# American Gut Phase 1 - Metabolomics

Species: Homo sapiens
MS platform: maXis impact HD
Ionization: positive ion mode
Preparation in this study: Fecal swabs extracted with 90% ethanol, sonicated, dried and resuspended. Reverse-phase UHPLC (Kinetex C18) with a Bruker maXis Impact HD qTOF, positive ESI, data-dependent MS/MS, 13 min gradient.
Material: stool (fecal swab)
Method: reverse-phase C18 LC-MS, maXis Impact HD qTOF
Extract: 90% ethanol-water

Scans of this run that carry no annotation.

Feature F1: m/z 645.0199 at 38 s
Mz 379.191 Int 100
Mz 643.229 Int 100
Mz 526.836 Int 84
Mz 573.001 Int 84
Mz 225.018 Int 82
Mz 361.927 Int 71
Mz 202.858 Int 68
Mz 399.343 Int 68
Mz 172.944 Int 66
Mz 213.890 Int 66
Mz 442.000 Int 66
Mz 466.004 Int 63
Mz 160.998 Int 61
Mz 489.976 Int 58
Mz 348.204 Int 55
Mz 175.048 Int 53
Mz 532.908 Int 53
Mz 627.917 Int 53
Mz 420.986 Int 50
Mz 422.990 Int 50
Mz 475.876 Int 50
Mz 551.236 Int 47
Mz 489.913 Int 45
Mz 616.742 Int 42

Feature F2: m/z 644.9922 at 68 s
Mz 645.000 Int 100
Mz 633.735 Int 54
Mz 640.990 Int 51
Mz 368.302 Int 49
Mz 390.356 Int 46
Mz 642.998 Int 44
Mz 456.686 Int 41
Mz 500.477 Int 39
Mz 600.828 Int 39
Mz 345.002 Int 37
Mz 411.729 Int 37
Mz 641.502 Int 37
Mz 541.931 Int 36
Mz 377.949 Int 34
Mz 387.009 Int 31
Mz 533.087 Int 31
Mz 555.756 Int 31
Mz 602.017 Int 31
Mz 581.974 Int 29
Mz 586.798 Int 29
Mz 310.964 Int 27
Mz 325.212 Int 27

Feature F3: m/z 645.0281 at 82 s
Mz 287.939 Int 100
Mz 570.929 Int 82
Mz 548.008 Int 69
Mz 590.806 Int 65
Mz 371.836 Int 61
Mz 176.999 Int 57
Mz 516.317 Int 55
Mz 585.586 Int 55
Mz 208.847 Int 51
Mz 492.018 Int 49
Mz 633.072 Int 47
Mz 497.064 Int 43
Mz 543.730 Int 43
Mz 622.015 Int 43
Mz 379.991 Int 39
Mz 413.983 Int 39
Mz 224.087 Int 37
Mz 532.905 Int 37
Mz 347.935 Int 35
Mz 641.792 Int 33

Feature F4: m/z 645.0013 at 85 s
Mz 251.031 Int 100
Mz 645.005 Int 93
Mz 143.036 Int 67
Mz 515.886 Int 65
Mz 554.883 Int 65
Mz 383.327 Int 59
Mz 402.954 Int 59
Mz 546.335 Int 57
Mz 473.811 Int 54
Mz 547.590 Int 54
Mz 312.990 Int 52
Mz 624.490 Int 52
Mz 351.824 Int 46
Mz 246.920 Int 43
Mz 483.086 Int 43
Mz 576.785 Int 41
Mz 603.024 Int 41
Mz 450.178 Int 39
Mz 466.708 Int 39
Mz 484.008 Int 39
Mz 534.078 Int 39
Mz 534.734 Int 39
Mz 602.015 Int 37
Mz 612.365 Int 37

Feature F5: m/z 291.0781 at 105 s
Mz 291.082 Int 100
Mz 289.093 Int 29
Mz 115.006 Int 21
Mz 289.175 Int 11
Mz 235.044 Int 9
Mz 247.088 Int 9
Mz 163.026 Int 8
Mz 227.877 Int 8
Mz 133.016 Int 8
Mz 124.084 Int 7
Mz 208.003 Int 7
Mz 257.035 Int 7
Mz 222.073 Int 7
Mz 109.063 Int 7
Mz 190.123 Int 7
Mz 165.097 Int 6
Mz 221.065 Int 6
Mz 269.910 Int 6
Mz 203.058 Int 6
Mz 251.009 Int 5
Mz 247.066 Int 5
Mz 289.010 Int 5
Mz 265.911 Int 4

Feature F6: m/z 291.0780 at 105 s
Mz 291.080 Int 100
Mz 289.092 Int 28
Mz 177.042 Int 20
Mz 203.059 Int 19
Mz 178.048 Int 10
Mz 275.055 Int 10
Mz 188.052 Int 8
Mz 246.990 Int 8
Mz 289.017 Int 8
Mz 205.015 Int 8
Mz 221.065 Int 8
Mz 158.117 Int 7
Mz 263.146 Int 7
Mz 159.033 Int 7
Mz 151.025 Int 6
Mz 234.988 Int 6
Mz 285.181 Int 6
Mz 189.045 Int 5
Mz 163.028 Int 4
Mz 192.910 Int 4
Mz 206.980 Int 4
Mz 264.891 Int 4

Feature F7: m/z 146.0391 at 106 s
Mz 146.041 Int 100
Mz 104.028 Int 25
Mz 133.033 Int 23
Mz 126.037 Int 19
Mz 133.957 Int 17
Mz 121.962 Int 16
Mz 79.011 Int 13
Mz 113.032 Int 12
Mz 98.972 Int 8
Mz 107.004 Int 8
Mz 116.992 Int 8
Mz 131.961 Int 7
Mz 99.980 Int 7
Mz 101.867 Int 7
Mz 95.025 Int 6

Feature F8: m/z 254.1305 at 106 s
Mz 89.058 Int 100
Mz 103.036 Int 93
Mz 133.085 Int 68
Mz 207.125 Int 60
Mz 121.085 Int 43
Mz 239.146 Int 41
Mz 87.043 Int 41
Mz 131.068 Int 32
Mz 147.062 Int 20
Mz 119.068 Int 16
Mz 235.115 Int 15
Mz 104.042 Int 13
Mz 77.057 Int 11
Mz 208.124 Int 10
Mz 177.112 Int 8
Mz 163.095 Int 8
Mz 254.130 Int 7
Mz 119.051 Int 6
Mz 207.156 Int 6
Mz 134.089 Int 6
Mz 151.102 Int 5
Mz 232.897 Int 5
Mz 245.869 Int 4
Mz 203.054 Int 4
Mz 90.057 Int 4
Mz 103.071 Int 4
Mz 88.045 Int 4
Mz 197.127 Int 4

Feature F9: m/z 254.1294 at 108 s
Mz 103.036 Int 100
Mz 133.084 Int 81
Mz 89.058 Int 78
Mz 207.123 Int 64
Mz 239.146 Int 31
Mz 121.085 Int 19
Mz 235.119 Int 19
Mz 87.042 Int 15
Mz 177.112 Int 14
Mz 147.062 Int 13
Mz 119.069 Int 11
Mz 131.068 Int 10
Mz 191.094 Int 7
Mz 151.091 Int 6
Mz 165.076 Int 6
Mz 163.092 Int 5
Mz 208.129 Int 5
Mz 195.122 Int 4
Mz 234.992 Int 4
Mz 134.087 Int 4
Mz 156.900 Int 4
Mz 148.074 Int 3
Mz 149.064 Int 3
Mz 163.073 Int 3
Mz 90.060 Int 3
Mz 103.068 Int 3
Mz 124.003 Int 3
Mz 236.116 Int 3

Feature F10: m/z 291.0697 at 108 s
Mz 289.085 Int 100
Mz 177.038 Int 47
Mz 151.027 Int 40
Mz 247.088 Int 38
Mz 145.023 Int 37
Mz 221.063 Int 36
Mz 170.129 Int 27
Mz 171.033 Int 25
Mz 235.042 Int 23
Mz 222.077 Int 23
Mz 146.026 Int 22
Mz 163.007 Int 21
Mz 232.083 Int 21
Mz 171.940 Int 18
Mz 195.046 Int 18
Mz 265.096 Int 18
Mz 130.082 Int 16
Mz 196.859 Int 16
Mz 206.980 Int 16
Mz 133.015 Int 16
Mz 159.033 Int 16
Mz 246.091 Int 16
Mz 153.952 Int 15
Mz 240.008 Int 14
Mz 288.940 Int 13
Mz 113.959 Int 12
Mz 269.067 Int 12
Mz 228.939 Int 12

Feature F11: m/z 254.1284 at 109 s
Mz 89.058 Int 100
Mz 103.038 Int 93
Mz 133.085 Int 87
Mz 207.121 Int 61
Mz 121.084 Int 36
Mz 235.113 Int 35
Mz 239.147 Int 34
Mz 131.069 Int 28
Mz 147.063 Int 23
Mz 87.043 Int 22
Mz 177.110 Int 16
Mz 103.075 Int 12
Mz 254.127 Int 9
Mz 208.125 Int 9
Mz 151.095 Int 9
Mz 195.121 Int 8
Mz 163.093 Int 8
Mz 236.111 Int 6
Mz 104.040 Int 5
Mz 147.098 Int 5
Mz 236.136 Int 4
Mz 174.936 Int 4
Mz 236.939 Int 4
Mz 115.067 Int 4
Mz 108.077 Int 4
Mz 131.000 Int 3
Mz 165.069 Int 3
Mz 209.102 Int 3

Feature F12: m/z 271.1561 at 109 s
Mz 253.126 Int 100
Mz 103.038 Int 49
Mz 207.122 Int 44
Mz 133.084 Int 26
Mz 235.116 Int 17
Mz 89.057 Int 16
Mz 131.069 Int 15
Mz 121.083 Int 13
Mz 191.091 Int 9
Mz 254.130 Int 9
Mz 147.064 Int 8
Mz 177.115 Int 6
Mz 208.123 Int 5
Mz 103.073 Int 4
Mz 119.068 Int 4
Mz 164.098 Int 4
Mz 104.040 Int 4
Mz 209.132 Int 4
Mz 87.045 Int 4
Mz 163.097 Int 3
Mz 148.067 Int 3
Mz 217.910 Int 3
Mz 206.911 Int 2
Mz 122.091 Int 2
Mz 239.149 Int 2
Mz 87.073 Int 2
Mz 236.120 Int 2
Mz 253.063 Int 2

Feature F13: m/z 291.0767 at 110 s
Mz 291.078 Int 100
Mz 289.089 Int 58
Mz 177.041 Int 17
Mz 145.015 Int 8
Mz 231.082 Int 7
Mz 265.099 Int 6
Mz 234.071 Int 6
Mz 207.055 Int 5
Mz 165.101 Int 5
Mz 216.928 Int 5
Mz 159.032 Int 5
Mz 232.082 Int 5
Mz 273.066 Int 5
Mz 255.982 Int 5
Mz 133.019 Int 4
Mz 211.084 Int 4
Mz 233.069 Int 4
Mz 271.101 Int 4
Mz 115.956 Int 4
Mz 150.059 Int 4
Mz 150.080 Int 4
Mz 217.032 Int 3
Mz 254.869 Int 3
Mz 115.005 Int 3
Mz 175.024 Int 3
Mz 215.103 Int 3
Mz 235.026 Int 3
Mz 240.898 Int 3

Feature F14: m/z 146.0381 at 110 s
Mz 146.040 Int 100
Mz 126.042 Int 37
Mz 133.032 Int 30
Mz 113.034 Int 10
Mz 133.013 Int 8
Mz 124.026 Int 8
Mz 121.964 Int 8
Mz 117.038 Int 7
Mz 120.025 Int 7
Mz 111.020 Int 7
Mz 109.061 Int 6
Mz 115.000 Int 6
Mz 95.022 Int 6
Mz 140.992 Int 6
Mz 119.033 Int 5
Mz 123.036 Int 5
Mz 98.987 Int 5
Mz 114.964 Int 5
Mz 116.960 Int 5
Mz 124.991 Int 5

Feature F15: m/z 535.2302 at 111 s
Mz 297.092 Int 100
Mz 298.093 Int 18
Mz 261.130 Int 10
Mz 299.095 Int 8
Mz 509.835 Int 7
Mz 345.200 Int 6
Mz 198.128 Int 5
Mz 286.933 Int 5
Mz 255.103 Int 5
Mz 378.069 Int 5
Mz 219.885 Int 4
Mz 229.100 Int 4
Mz 236.105 Int 4
Mz 297.039 Int 4
Mz 399.978 Int 4
Mz 291.076 Int 4
Mz 226.055 Int 4
Mz 239.912 Int 4
Mz 316.089 Int 4
Mz 489.780 Int 4
Mz 409.022 Int 4
Mz 420.018 Int 4
Mz 231.102 Int 4
Mz 312.032 Int 4
Mz 506.142 Int 4
Mz 297.132 Int 3
Mz 309.006 Int 3
Mz 185.029 Int 3

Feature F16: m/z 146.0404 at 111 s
Mz 146.041 Int 100
Mz 126.042 Int 19
Mz 133.033 Int 11
Mz 117.040 Int 5
Mz 113.035 Int 5
Mz 114.969 Int 4
Mz 82.071 Int 3
Mz 107.018 Int 3
Mz 120.024 Int 3
Mz 100.991 Int 2
Mz 116.006 Int 2
Mz 121.895 Int 2
Mz 134.982 Int 2
Mz 118.943 Int 1

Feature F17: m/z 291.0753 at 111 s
Mz 289.087 Int 100
Mz 115.006 Int 21
Mz 159.029 Int 21
Mz 189.044 Int 19
Mz 221.031 Int 13
Mz 251.078 Int 12
Mz 286.780 Int 12
Mz 271.081 Int 12
Mz 233.976 Int 11
Mz 192.883 Int 10
Mz 246.064 Int 10
Mz 164.963 Int 9
Mz 166.864 Int 9
Mz 130.998 Int 9
Mz 151.090 Int 9
Mz 152.951 Int 9
Mz 211.940 Int 9
Mz 239.079 Int 9
Mz 221.067 Int 8
Mz 242.052 Int 8
Mz 225.987 Int 7
Mz 195.057 Int 7
Mz 265.083 Int 6
Mz 179.019 Int 6

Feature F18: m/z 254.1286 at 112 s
Mz 103.037 Int 100
Mz 207.120 Int 70
Mz 133.084 Int 67
Mz 89.058 Int 50
Mz 121.084 Int 28
Mz 131.068 Int 23
Mz 87.042 Int 18
Mz 235.114 Int 15
Mz 239.146 Int 14
Mz 147.064 Int 12
Mz 119.066 Int 10
Mz 163.094 Int 8
Mz 151.092 Int 8
Mz 90.061 Int 6
Mz 195.121 Int 5
Mz 210.111 Int 4
Mz 135.031 Int 4
Mz 207.072 Int 4
Mz 191.084 Int 4
Mz 105.037 Int 4
Mz 122.026 Int 4
Mz 77.060 Int 3
Mz 121.047 Int 3
Mz 107.071 Int 3
Mz 103.072 Int 3
Mz 104.041 Int 3
Mz 207.968 Int 3
Mz 122.087 Int 2

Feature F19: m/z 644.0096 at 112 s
Mz 644.006 Int 100
Mz 407.110 Int 14
Mz 564.892 Int 10
Mz 459.177 Int 10
Mz 641.003 Int 9
Mz 420.934 Int 9
Mz 623.077 Int 8
Mz 112.080 Int 8
Mz 404.772 Int 7
Mz 419.162 Int 7
Mz 600.083 Int 7
Mz 345.865 Int 7
Mz 540.994 Int 7
Mz 641.520 Int 7
Mz 272.121 Int 6
Mz 434.117 Int 6
Mz 541.303 Int 6
Mz 236.812 Int 6
Mz 641.991 Int 6
Mz 449.032 Int 5
Mz 609.008 Int 5
Mz 609.133 Int 5
Mz 334.116 Int 5
Mz 459.140 Int 5
Mz 477.103 Int 5
Mz 496.951 Int 5
Mz 505.883 Int 5
Mz 566.081 Int 5

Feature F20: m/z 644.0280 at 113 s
Mz 641.006 Int 100
Mz 322.156 Int 98
Mz 409.207 Int 73
Mz 336.083 Int 62
Mz 440.128 Int 62
Mz 352.906 Int 60
Mz 486.011 Int 56
Mz 580.933 Int 56
Mz 472.389 Int 54
Mz 336.030 Int 50
Mz 569.482 Int 50
Mz 609.038 Int 50
Mz 641.992 Int 50
Mz 343.830 Int 48
Mz 578.337 Int 48
Mz 597.966 Int 48
Mz 623.020 Int 48
Mz 368.979 Int 46
Mz 392.671 Int 46
Mz 571.050 Int 46
Mz 480.968 Int 44
Mz 594.986 Int 44
Mz 627.068 Int 44
Mz 417.040 Int 42
Mz 551.498 Int 42
Mz 559.228 Int 42
Mz 270.988 Int 40
Mz 563.417 Int 40

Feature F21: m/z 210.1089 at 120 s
Mz 139.037 Int 100
Mz 154.063 Int 92
Mz 156.049 Int 59
Mz 195.120 Int 59
Mz 187.120 Int 57
Mz 126.064 Int 49
Mz 165.103 Int 49
Mz 167.956 Int 49
Mz 186.929 Int 47
Mz 127.071 Int 43
Mz 140.966 Int 41
Mz 138.065 Int 39
Mz 166.073 Int 33

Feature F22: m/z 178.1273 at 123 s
Mz 119.044 Int 100
Mz 154.063 Int 56
Mz 172.950 Int 44
Mz 139.960 Int 42
Mz 154.936 Int 40
Mz 131.000 Int 37
Mz 173.004 Int 37

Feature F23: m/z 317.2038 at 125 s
Mz 317.207 Int 100
Mz 172.128 Int 56
Mz 232.986 Int 37
Mz 232.040 Int 33
Mz 226.895 Int 32
Mz 281.129 Int 31
Mz 270.053 Int 28
Mz 275.114 Int 27
Mz 271.136 Int 25
Mz 117.058 Int 25
Mz 157.029 Int 25
Mz 223.081 Int 25
Mz 276.127 Int 25
Mz 173.140 Int 24
Mz 154.119 Int 22
Mz 235.904 Int 22
Mz 200.026 Int 20
Mz 165.123 Int 19
Mz 87.042 Int 18
Mz 149.059 Int 18
Mz 249.872 Int 18
Mz 285.887 Int 16

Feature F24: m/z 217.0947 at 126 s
Mz 144.081 Int 100
Mz 145.083 Int 51
Mz 126.095 Int 31
Mz 202.130 Int 30
Mz 115.052 Int 27
Mz 130.062 Int 24
Mz 173.072 Int 24
Mz 170.112 Int 22
Mz 200.954 Int 22
Mz 125.960 Int 21
Mz 185.079 Int 21
Mz 163.029 Int 18
Mz 198.107 Int 17
Mz 117.036 Int 15

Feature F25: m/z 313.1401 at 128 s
Mz 297.152 Int 100
Mz 133.085 Int 26
Mz 279.146 Int 19
Mz 251.149 Int 18
Mz 175.091 Int 17
Mz 296.130 Int 15
Mz 298.175 Int 14
Mz 89.057 Int 13
Mz 147.060 Int 11
Mz 217.004 Int 11
Mz 177.107 Int 11
Mz 226.221 Int 11
Mz 230.943 Int 10
Mz 172.104 Int 10
Mz 224.098 Int 10
Mz 261.090 Int 10
Mz 87.042 Int 9
Mz 302.059 Int 9
Mz 244.027 Int 9
Mz 103.038 Int 8
Mz 163.080 Int 8
Mz 219.080 Int 8
Mz 186.879 Int 8
Mz 236.090 Int 8
Mz 173.070 Int 7
Mz 218.078 Int 7
Mz 243.853 Int 7
Mz 278.100 Int 7

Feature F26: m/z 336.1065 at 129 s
Mz 233.067 Int 100
Mz 336.103 Int 67
Mz 203.060 Int 52
Mz 159.033 Int 30
Mz 251.076 Int 29
Mz 291.116 Int 28
Mz 177.046 Int 24
Mz 207.055 Int 24
Mz 333.118 Int 23
Mz 189.041 Int 22
Mz 116.007 Int 21
Mz 173.983 Int 20
Mz 276.109 Int 20
Mz 145.064 Int 19
Mz 133.017 Int 18
Mz 201.076 Int 17
Mz 87.043 Int 17
Mz 202.944 Int 17
Mz 145.022 Int 16
Mz 294.063 Int 16
Mz 231.045 Int 14
Mz 231.024 Int 14
Mz 252.078 Int 13
Mz 83.973 Int 12
Mz 86.094 Int 12
Mz 319.146 Int 12
Mz 333.032 Int 12
Mz 221.064 Int 12

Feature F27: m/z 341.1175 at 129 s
Mz 341.120 Int 100
Mz 103.038 Int 18
Mz 235.110 Int 16
Mz 239.104 Int 14
Mz 164.070 Int 13
Mz 297.160 Int 12
Mz 321.111 Int 12
Mz 179.077 Int 11
Mz 214.120 Int 11
Mz 169.045 Int 10
Mz 188.065 Int 10
Mz 151.035 Int 9
Mz 220.029 Int 9
Mz 229.104 Int 9
Mz 127.078 Int 9
Mz 224.092 Int 8
Mz 238.888 Int 8
Mz 339.240 Int 8
Mz 339.348 Int 8
Mz 193.061 Int 8
Mz 221.139 Int 8
Mz 339.152 Int 8
Mz 156.072 Int 7
Mz 197.127 Int 7
Mz 230.929 Int 7
Mz 237.060 Int 7
Mz 182.084 Int 7
Mz 213.115 Int 7

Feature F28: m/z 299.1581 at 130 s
Mz 103.037 Int 100
Mz 89.058 Int 87
Mz 283.173 Int 84
Mz 133.084 Int 51
Mz 131.068 Int 25
Mz 87.043 Int 23
Mz 177.109 Int 21
Mz 297.152 Int 19
Mz 251.147 Int 18
Mz 175.096 Int 14
Mz 147.064 Int 13
Mz 104.041 Int 12
Mz 163.095 Int 11
Mz 191.089 Int 8
Mz 284.181 Int 8
Mz 178.112 Int 7
Mz 164.099 Int 6
Mz 134.087 Int 6
Mz 90.061 Int 5
Mz 165.111 Int 5
Mz 103.074 Int 5
Mz 280.145 Int 5
Mz 252.151 Int 4
Mz 195.122 Int 4
Mz 279.145 Int 3
Mz 207.125 Int 3
Mz 239.145 Int 2
Mz 269.155 Int 2

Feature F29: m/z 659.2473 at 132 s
Mz 341.117 Int 100
Mz 659.252 Int 36
Mz 342.123 Int 12
Mz 330.104 Int 5
Mz 569.180 Int 4
Mz 301.103 Int 4
Mz 297.126 Int 4
Mz 239.081 Int 4
Mz 185.088 Int 3
Mz 414.987 Int 3
Mz 463.959 Int 3
Mz 619.964 Int 3
Mz 644.641 Int 3
Mz 460.179 Int 3
Mz 229.907 Int 3
Mz 356.098 Int 3
Mz 97.098 Int 3
Mz 640.988 Int 3
Mz 209.079 Int 3
Mz 256.053 Int 3
Mz 656.425 Int 2
Mz 605.620 Int 2
Mz 159.117 Int 2
Mz 175.042 Int 2
Mz 340.261 Int 2
Mz 101.057 Int 2
Mz 518.007 Int 2
Mz 338.380 Int 2

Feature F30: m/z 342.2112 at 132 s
Mz 273.129 Int 100
Mz 297.159 Int 100
Mz 103.037 Int 93
Mz 177.110 Int 83
Mz 301.127 Int 83
Mz 321.106 Int 80
Mz 133.082 Int 72
Mz 235.070 Int 70
Mz 298.158 Int 70
Mz 313.199 Int 65
Mz 270.913 Int 63
Mz 289.100 Int 63
Mz 256.728 Int 61
Mz 239.082 Int 59
Mz 195.062 Int 56
Mz 245.080 Int 56
Mz 255.952 Int 54
Mz 269.124 Int 52
Mz 293.066 Int 52
Mz 177.167 Int 50
Mz 138.091 Int 46
Mz 236.088 Int 44
Mz 221.073 Int 43
Mz 267.119 Int 43
Mz 269.009 Int 43
Mz 327.206 Int 43
Mz 99.082 Int 41
Mz 131.044 Int 41

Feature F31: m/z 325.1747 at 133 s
Mz 325.172 Int 100
Mz 207.113 Int 36
Mz 163.096 Int 13
Mz 103.036 Int 11
Mz 311.128 Int 6
Mz 225.125 Int 6
Mz 141.083 Int 5
Mz 101.061 Int 5
Mz 323.159 Int 5
Mz 147.063 Int 5
Mz 260.150 Int 5
Mz 323.256 Int 5
Mz 185.895 Int 5
Mz 213.012 Int 5
Mz 231.148 Int 5
Mz 265.133 Int 5
Mz 107.047 Int 4
Mz 303.895 Int 4
Mz 317.796 Int 4
Mz 225.946 Int 4
Mz 236.903 Int 4
Mz 208.113 Int 4
Mz 277.974 Int 4
Mz 320.826 Int 4
Mz 114.035 Int 4
Mz 295.161 Int 4
Mz 162.077 Int 4
Mz 249.084 Int 4

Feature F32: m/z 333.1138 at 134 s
Mz 333.115 Int 100
Mz 275.110 Int 10
Mz 221.069 Int 3
Mz 146.067 Int 3
Mz 232.081 Int 3
Mz 264.109 Int 3
Mz 190.049 Int 3
Mz 227.193 Int 3
Mz 113.035 Int 2
Mz 198.912 Int 2
Mz 234.076 Int 2
Mz 299.020 Int 2
Mz 303.233 Int 2
Mz 186.145 Int 2
Mz 233.064 Int 2
Mz 288.112 Int 2
Mz 83.046 Int 2
Mz 120.082 Int 2
Mz 177.020 Int 2
Mz 288.059 Int 2
Mz 150.026 Int 2
Mz 309.028 Int 2
Mz 200.067 Int 2
Mz 137.092 Int 2
Mz 251.075 Int 2
Mz 213.063 Int 2
Mz 277.121 Int 2
Mz 287.104 Int 2

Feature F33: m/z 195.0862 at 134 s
Mz 195.086 Int 100
Mz 138.061 Int 9
Mz 135.043 Int 4
Mz 136.045 Int 4
Mz 107.047 Int 4
Mz 152.901 Int 4
Mz 110.974 Int 3
Mz 133.073 Int 3
Mz 89.058 Int 3
Mz 141.967 Int 2
Mz 170.977 Int 2
Mz 177.112 Int 2
Mz 139.069 Int 2

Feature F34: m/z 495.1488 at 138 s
Mz 495.146 Int 100
Mz 375.200 Int 12
Mz 288.978 Int 6
Mz 493.166 Int 5
Mz 287.008 Int 5
Mz 179.950 Int 5
Mz 145.105 Int 5
Mz 243.123 Int 5
Mz 333.031 Int 5
Mz 234.077 Int 4
Mz 367.938 Int 4
Mz 415.188 Int 4
Mz 310.134 Int 4
Mz 254.117 Int 4
Mz 449.654 Int 4
Mz 458.536 Int 4
Mz 221.084 Int 4
Mz 464.077 Int 4
Mz 142.937 Int 3
Mz 189.094 Int 3
Mz 440.035 Int 3
Mz 415.273 Int 3
Mz 365.399 Int 3
Mz 265.103 Int 3
Mz 449.950 Int 3
Mz 319.091 Int 3
Mz 400.998 Int 3
Mz 175.142 Int 3

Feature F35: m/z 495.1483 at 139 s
Mz 495.150 Int 100
Mz 375.200 Int 15
Mz 159.127 Int 5
Mz 376.210 Int 5
Mz 380.886 Int 5
Mz 252.105 Int 4
Mz 255.048 Int 4
Mz 125.026 Int 4
Mz 149.131 Int 4
Mz 250.984 Int 4
Mz 410.972 Int 4
Mz 475.204 Int 4
Mz 180.042 Int 4
Mz 303.137 Int 3
Mz 287.138 Int 3
Mz 464.270 Int 3
Mz 313.106 Int 3
Mz 101.039 Int 3
Mz 318.988 Int 3
Mz 361.133 Int 3
Mz 89.058 Int 3
Mz 256.048 Int 3
Mz 273.122 Int 3
Mz 371.736 Int 3
Mz 452.282 Int 3
Mz 493.153 Int 3
Mz 288.822 Int 3
Mz 294.868 Int 3

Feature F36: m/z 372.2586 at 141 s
Mz 372.259 Int 100
Mz 327.199 Int 40
Mz 133.085 Int 28
Mz 177.111 Int 12
Mz 231.099 Int 10
Mz 351.161 Int 10
Mz 349.004 Int 10
Mz 183.078 Int 9
Mz 205.069 Int 9
Mz 210.082 Int 9
Mz 124.087 Int 8
Mz 226.835 Int 7
Mz 255.972 Int 7
Mz 271.929 Int 7
Mz 229.923 Int 7
Mz 294.102 Int 7
Mz 89.056 Int 7
Mz 340.085 Int 7
Mz 358.010 Int 7
Mz 119.050 Int 6
Mz 195.053 Int 6
Mz 343.226 Int 6
Mz 348.970 Int 6
Mz 292.136 Int 6
Mz 159.029 Int 6
Mz 268.927 Int 6
Mz 357.986 Int 6
Mz 189.046 Int 5

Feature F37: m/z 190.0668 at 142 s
Mz 190.067 Int 100
Mz 161.064 Int 38
Mz 139.049 Int 12
Mz 117.039 Int 5
Mz 126.041 Int 4
Mz 168.054 Int 4
Mz 104.031 Int 4
Mz 148.054 Int 3
Mz 163.025 Int 2
Mz 152.056 Int 2
Mz 146.038 Int 2
Mz 145.017 Int 2
Mz 135.045 Int 1
Mz 132.981 Int 1
Mz 120.024 Int 1
Mz 154.059 Int 1
Mz 133.018 Int 1
Mz 95.024 Int 1
Mz 165.024 Int 1
Mz 121.964 Int 1
Mz 103.040 Int 1
Mz 124.984 Int 1
Mz 115.003 Int 1
Mz 159.044 Int 1
Mz 100.995 Int 1
Mz 125.064 Int 1
Mz 130.047 Int 1
Mz 166.048 Int 1

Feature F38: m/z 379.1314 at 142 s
Mz 377.140 Int 100
Mz 379.131 Int 99
Mz 319.135 Int 18
Mz 277.094 Int 12
Mz 233.069 Int 8
Mz 207.051 Int 8
Mz 251.075 Int 7
Mz 189.043 Int 7
Mz 321.119 Int 6
Mz 177.042 Int 3
Mz 261.130 Int 3
Mz 145.015 Int 3
Mz 203.061 Int 3
Mz 291.111 Int 3
Mz 221.073 Int 3
Mz 335.131 Int 2
Mz 163.027 Int 2
Mz 247.086 Int 2
Mz 265.093 Int 2
Mz 319.098 Int 2
Mz 377.064 Int 2
Mz 355.102 Int 2
Mz 186.044 Int 1
Mz 278.098 Int 1
Mz 159.034 Int 1
Mz 195.050 Int 1
Mz 377.029 Int 1
Mz 320.139 Int 1

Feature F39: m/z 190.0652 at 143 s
Mz 190.067 Int 100
Mz 161.064 Int 35
Mz 139.051 Int 14
Mz 126.043 Int 9
Mz 145.016 Int 5
Mz 148.055 Int 3
Mz 163.026 Int 3
Mz 115.005 Int 3
Mz 168.054 Int 3
Mz 117.038 Int 2
Mz 152.059 Int 2
Mz 146.013 Int 2
Mz 140.053 Int 1
Mz 104.029 Int 1
Mz 139.027 Int 1
Mz 113.032 Int 1
Mz 124.028 Int 1
Mz 133.019 Int 1
Mz 100.025 Int 1
Mz 159.038 Int 1
Mz 162.069 Int 1
Mz 165.974 Int 1
Mz 139.165 Int 1
Mz 144.961 Int 1
Mz 137.985 Int 1
Mz 177.042 Int 1
Mz 74.973 Int 1
Mz 153.064 Int 1

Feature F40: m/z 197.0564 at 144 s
Mz 197.054 Int 100
Mz 168.055 Int 40
Mz 139.051 Int 17
Mz 133.031 Int 12
Mz 146.038 Int 10
Mz 118.073 Int 6
Mz 147.039 Int 6
Mz 168.080 Int 5
Mz 170.974 Int 5
Mz 179.099 Int 5
Mz 136.931 Int 5
Mz 157.985 Int 4
Mz 178.997 Int 4
Mz 103.070 Int 4
Mz 140.027 Int 4
Mz 177.035 Int 3
Mz 163.025 Int 3
Mz 150.985 Int 3
Mz 184.026 Int 3
Mz 110.009 Int 3
Mz 131.971 Int 3

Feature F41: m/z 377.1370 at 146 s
Mz 377.141 Int 100
Mz 319.133 Int 17
Mz 320.141 Int 3
Mz 261.126 Int 2
Mz 265.095 Int 2
Mz 303.106 Int 1
Mz 109.101 Int 1
Mz 256.036 Int 1
Mz 263.145 Int 1
Mz 317.119 Int 1
Mz 331.132 Int 1
Mz 277.093 Int 1
Mz 286.024 Int 1
Mz 295.008 Int 1
Mz 319.783 Int 1
Mz 148.081 Int 1
Mz 337.182 Int 1
Mz 228.122 Int 1
Mz 375.153 Int 1
Mz 184.095 Int 1
Mz 229.928 Int 1
Mz 233.069 Int 1
Mz 332.145 Int 1
Mz 337.980 Int 1
Mz 196.970 Int 1
Mz 347.173 Int 1
Mz 363.044 Int 1
Mz 366.823 Int 1

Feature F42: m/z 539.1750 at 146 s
Mz 539.176 Int 100
Mz 419.227 Int 7
Mz 437.233 Int 6
Mz 140.065 Int 6
Mz 537.216 Int 5
Mz 168.979 Int 5
Mz 393.146 Int 5
Mz 251.922 Int 4
Mz 480.248 Int 4
Mz 275.053 Int 4
Mz 337.071 Int 4
Mz 390.023 Int 4
Mz 216.996 Int 4
Mz 536.182 Int 4
Mz 113.966 Int 3
Mz 141.069 Int 3
Mz 420.985 Int 3
Mz 450.940 Int 3
Mz 485.190 Int 3
Mz 537.020 Int 3
Mz 283.097 Int 3
Mz 309.072 Int 3
Mz 339.094 Int 3
Mz 117.090 Int 3
Mz 287.156 Int 3
Mz 322.039 Int 3
Mz 371.028 Int 3
Mz 420.242 Int 3

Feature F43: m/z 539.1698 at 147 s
Mz 107.084 Int 100
Mz 257.080 Int 97
Mz 326.903 Int 97
Mz 140.070 Int 94
Mz 417.237 Int 94
Mz 476.913 Int 94
Mz 213.051 Int 88
Mz 243.017 Int 88
Mz 266.921 Int 85
Mz 268.775 Int 85
Mz 285.956 Int 85
Mz 401.397 Int 85
Mz 298.057 Int 82
Mz 500.120 Int 82
Mz 272.851 Int 79
Mz 311.042 Int 79
Mz 420.224 Int 79
Mz 167.048 Int 76
Mz 414.214 Int 76
Mz 153.088 Int 74
Mz 280.013 Int 74
Mz 151.040 Int 71
Mz 179.107 Int 71
Mz 195.058 Int 71
Mz 214.155 Int 71
Mz 278.940 Int 71
Mz 512.957 Int 71
Mz 194.968 Int 68

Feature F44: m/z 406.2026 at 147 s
Mz 379.124 Int 100
Mz 363.162 Int 65
Mz 321.209 Int 62
Mz 338.201 Int 62
Mz 164.994 Int 59
Mz 230.114 Int 59
Mz 77.036 Int 50
Mz 270.918 Int 48
Mz 263.111 Int 44
Mz 360.991 Int 42
Mz 216.043 Int 39
Mz 219.044 Int 38
Mz 339.999 Int 38
Mz 236.972 Int 36
Mz 389.153 Int 36
Mz 159.026 Int 35
Mz 168.062 Int 35
Mz 189.005 Int 33
Mz 233.070 Int 30
Mz 347.160 Int 30
Mz 84.042 Int 29
Mz 295.151 Int 29
Mz 318.102 Int 29
Mz 391.196 Int 29
Mz 404.687 Int 29
Mz 173.075 Int 27
Mz 201.062 Int 26
Mz 349.084 Int 26

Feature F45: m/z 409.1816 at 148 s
Mz 407.189 Int 100
Mz 409.183 Int 86
Mz 350.292 Int 5
Mz 352.731 Int 4
Mz 392.201 Int 4
Mz 285.105 Int 3
Mz 391.183 Int 3
Mz 391.253 Int 3
Mz 179.968 Int 3
Mz 213.961 Int 3
Mz 339.234 Int 3
Mz 312.148 Int 3
Mz 366.982 Int 3
Mz 147.078 Int 2
Mz 202.875 Int 2
Mz 271.108 Int 2
Mz 325.262 Int 2
Mz 370.964 Int 2
Mz 286.968 Int 2
Mz 303.088 Int 2
Mz 357.149 Int 2
Mz 226.124 Int 2
Mz 227.022 Int 2
Mz 237.133 Int 2
Mz 138.053 Int 2
Mz 213.981 Int 2
Mz 225.996 Int 2
Mz 270.020 Int 2

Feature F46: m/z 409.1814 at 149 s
Mz 409.184 Int 100
Mz 407.189 Int 50
Mz 407.145 Int 5
Mz 349.181 Int 3
Mz 123.101 Int 2
Mz 350.182 Int 1
Mz 353.332 Int 1
Mz 388.107 Int 1
Mz 87.041 Int 1
Mz 232.087 Int 1
Mz 247.243 Int 1
Mz 383.997 Int 1
Mz 380.965 Int 1
Mz 146.019 Int 1
Mz 277.099 Int 1
Mz 305.146 Int 1
Mz 84.960 Int 1
Mz 106.052 Int 1
Mz 252.016 Int 1
Mz 174.065 Int 1
Mz 230.943 Int 1
Mz 243.118 Int 1
Mz 387.474 Int 1
Mz 129.053 Int 1
Mz 207.980 Int 1
Mz 229.100 Int 1
Mz 317.105 Int 1
Mz 79.036 Int 1

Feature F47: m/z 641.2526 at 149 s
Mz 371.226 Int 100
Mz 133.084 Int 22
Mz 89.057 Int 13
Mz 156.010 Int 13
Mz 372.230 Int 11
Mz 271.032 Int 10
Mz 177.110 Int 9
Mz 327.199 Int 4
Mz 373.229 Int 3
Mz 134.089 Int 2
Mz 239.146 Int 2
Mz 272.032 Int 2
Mz 273.030 Int 1
Mz 265.155 Int 1
Mz 221.136 Int 1
Mz 90.064 Int 1
Mz 179.121 Int 1
Mz 283.166 Int 1

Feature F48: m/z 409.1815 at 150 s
Mz 407.188 Int 100
Mz 409.184 Int 20
Mz 349.182 Int 13
Mz 350.186 Int 2

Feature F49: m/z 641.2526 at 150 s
Mz 371.226 Int 100
Mz 133.084 Int 23
Mz 89.058 Int 19
Mz 372.229 Int 18
Mz 271.031 Int 13
Mz 156.010 Int 11
Mz 177.110 Int 10
Mz 221.137 Int 4
Mz 373.232 Int 3
Mz 272.032 Int 2
Mz 273.028 Int 2
Mz 327.202 Int 2
Mz 283.173 Int 1
Mz 353.215 Int 1
Mz 134.089 Int 1

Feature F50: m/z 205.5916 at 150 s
Mz 183.076 Int 100
Mz 161.064 Int 78
Mz 189.042 Int 37
Mz 145.017 Int 25
Mz 139.049 Int 24
Mz 163.027 Int 16
Mz 156.015 Int 6
Mz 184.077 Int 5
Mz 124.022 Int 4
Mz 139.029 Int 4
Mz 123.066 Int 4
Mz 148.056 Int 4
Mz 173.004 Int 4
Mz 161.017 Int 3
Mz 100.989 Int 3
Mz 92.049 Int 3
Mz 111.046 Int 3
Mz 203.914 Int 3
Mz 127.007 Int 3
Mz 152.061 Int 3
Mz 189.089 Int 3
Mz 203.009 Int 3
Mz 118.998 Int 3
Mz 124.989 Int 3
Mz 141.047 Int 3
Mz 158.992 Int 3
Mz 137.009 Int 3
Mz 156.986 Int 3

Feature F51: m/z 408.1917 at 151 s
Mz 408.191 Int 100
Mz 349.183 Int 57
Mz 350.187 Int 9
